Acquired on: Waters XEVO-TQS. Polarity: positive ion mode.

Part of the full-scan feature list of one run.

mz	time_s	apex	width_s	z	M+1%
334.820	19	9.3e6	38	-	-
528.652	28	8.4e6	25	-	-
683.810	41	8.8e6	35	-	-
326.626	44	7.8e6	19	-	-
539.790	47	7.9e6	38	-	-
584.533	57	3.2e7	16	-	-
562.257	57	2.9e7	19	-	-
584.085	57	2.5e7	19	-	-
798.511	57	2.5e7	13	-	-
798.447	57	2.4e7	13	-	-
797.935	57	2.3e7	16	-	-
628.059	57	2.3e7	16	-	-
583.893	57	2.1e7	19	-	-
666.656	57	2.1e7	19	-	-
599.127	57	2.1e7	19	-	-
622.682	57	2.0e7	32	-	-
555.024	57	2.0e7	19	-	-
666.784	57	1.9e7	16	-	-
599.063	57	1.9e7	19	-	-
798.575	57	1.9e7	13	-	-
555.088	57	1.9e7	41	-	-
554.896	57	1.9e7	13	-	-
490.565	57	1.9e7	25	-	-
511.049	57	1.8e7	16	-	-
539.982	57	1.8e7	54	-	-
687.011	57	1.8e7	22	-	-
687.203	57	1.8e7	19	-	-
687.075	57	1.8e7	13	-	-
583.829	57	1.7e7	57	-	-
598.999	57	1.7e7	9	-	-
753.770	57	1.7e7	13	-	-
578.708	57	1.7e7	13	-	-
511.177	57	1.7e7	13	-	-
797.807	57	1.7e7	16	-	-
643.293	57	1.7e7	9	-	-
622.875	57	1.7e7	16	-	-
686.883	57	1.6e7	13	-	-
511.113	57	1.6e7	35	-	-
562.642	57	1.6e7	16	-	-
598.935	57	1.6e7	13	-	-
490.629	57	1.6e7	16	-	-
686.947	57	1.6e7	25	-	-
599.319	57	1.6e7	13	-	-
554.960	57	1.6e7	25	-	-
687.139	57	1.5e7	19	-	-
518.602	57	1.5e7	25	-	-
117.985	60	1.2e7	22	-	-
750.826	66	5.1e7	28	-	-
750.698	66	4.7e7	25	-	-
752.042	66	2.8e7	32	-	-
752.234	66	2.2e7	32	-	-
750.378	66	1.4e7	22	-	-
752.426	66	1.4e7	32	-	-
752.554	66	9.7e6	22	-	-
752.746	66	8.3e6	16	-	-
750.954	70	5.1e7	25	-	-
750.634	70	4.6e7	25	-	-
751.402	70	3.2e7	25	-	-
752.810	70	8.7e6	16	-	-
753.002	70	8.6e6	16	-	-
752.618	70	8.2e6	16	-	-
751.274	73	4.6e7	25	-	-
750.506	73	3.3e7	25	-	-
751.466	73	3.0e7	32	-	-
751.594	73	2.8e7	32	-	-
751.978	73	2.7e7	25	-	-
751.658	73	2.6e7	38	-	-
752.170	73	2.3e7	35	-	-
752.298	73	1.8e7	41	-	-
752.362	73	1.6e7	22	-	-
752.682	73	9.8e6	16	-	-
711.398	73	8.1e6	54	-	-
752.938	73	7.3e6	16	-	-
486.020	76	1.3e8	76	-	-
486.084	76	1.3e8	117	-	-
486.148	76	1.3e8	120	-	-
486.212	76	1.3e8	120	-	-
486.276	76	1.3e8	123	-	-
486.340	76	1.3e8	123	-	-
486.404	76	1.3e8	120	-	-
486.532	76	1.3e8	120	-	-
486.596	76	1.3e8	92	-	-
514.762	76	1.3e8	89	-	-
513.929	76	1.3e8	123	-	-
457.855	76	1.3e8	79	-	-
486.661	76	1.3e8	47	-	-
515.466	76	1.3e8	13	-	-
458.751	76	1.3e8	35	-	-
485.956	76	1.3e8	47	-	-
514.826	76	1.3e8	19	-	-
515.274	76	1.3e8	13	-	-
515.338	76	1.3e8	13	-	-
515.594	76	1.3e8	9	-	-
514.890	76	1.3e8	9	-	-
515.402	76	1.3e8	13	-	-
515.530	76	1.3e8	13	-	-
459.391	76	1.3e8	13	-	-
515.210	76	1.2e8	13	-	-
515.082	76	1.2e8	13	-	-
514.954	76	1.2e8	13	-	-
